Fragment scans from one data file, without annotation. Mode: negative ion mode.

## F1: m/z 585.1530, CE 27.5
'59.014': 18 | '173.060': 23 | '175.076': 13 | '176.047': 16 | '187.076': 35 | '201.092': 14 | '205.087': 18 | '215.071': 38 | '216.079': 16 | '217.087': 70 | '226.063': 20 | '229.087': 29 | '231.102': 14 | '243.102': 24 | '255.102': 46 | '443.186': 15 | '461.197': 100 | '535.287': 19

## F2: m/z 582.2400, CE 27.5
'61.988': 100 | '96.960': 1 | '191.056': 1

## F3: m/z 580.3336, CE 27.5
'61.988': 100

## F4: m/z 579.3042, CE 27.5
'59.014': 2 | '61.988': 100 | '277.217': 4 | '278.220': 5 | '279.223': 3 | '280.226': 2 | '502.292': 1 | '504.300': 1 | '505.302': 3

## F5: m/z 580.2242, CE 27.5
'61.988': 100 | '96.960': 2

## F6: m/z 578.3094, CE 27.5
'78.959': 24 | '93.034': 7 | '140.012': 5 | '152.996': 4 | '173.045': 11 | '191.056': 15 | '192.059': 4 | '214.048': 5 | '251.202': 10 | '277.180': 86 | '278.184': 5 | '279.196': 37 | '295.191': 100 | '296.195': 6 | '363.254': 17 | '381.264': 8 | '492.236': 21 | '578.309': 73

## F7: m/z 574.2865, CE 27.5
'59.014': 1 | '61.988': 100

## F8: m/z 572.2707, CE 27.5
'61.988': 100 | '69.354': 3

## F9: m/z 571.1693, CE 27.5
'59.014': 4 | '78.959': 1 | '79.957': 3 | '96.960': 100

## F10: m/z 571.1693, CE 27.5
'59.014': 4 | '78.959': 1 | '79.957': 3 | '96.960': 100

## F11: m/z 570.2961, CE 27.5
'59.014': 2 | '61.988': 2 | '78.959': 9 | '113.097': 3 | '152.996': 1 | '168.043': 2 | '179.144': 1 | '195.139': 21 | '196.143': 1 | '224.069': 1 | '242.080': 4 | '277.217': 19 | '295.228': 100 | '296.231': 5 | '520.304': 93 | '521.307': 8

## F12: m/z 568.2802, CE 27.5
'57.034': 3 | '59.014': 4 | '61.988': 3 | '78.959': 10 | '96.960': 2 | '113.097': 17 | '139.113': 2 | '152.996': 3 | '167.108': 3 | '168.043': 2 | '171.103': 2 | '179.107': 2 | '195.138': 3 | '242.080': 5 | '293.212': 100 | '294.215': 7 | '518.288': 67 | '519.291': 5

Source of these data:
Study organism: Calystegia hederacea
Mass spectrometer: Q Exactive
Project: Reference metabolome of Calystegia hederacea, several tissues, redundant spectra removed
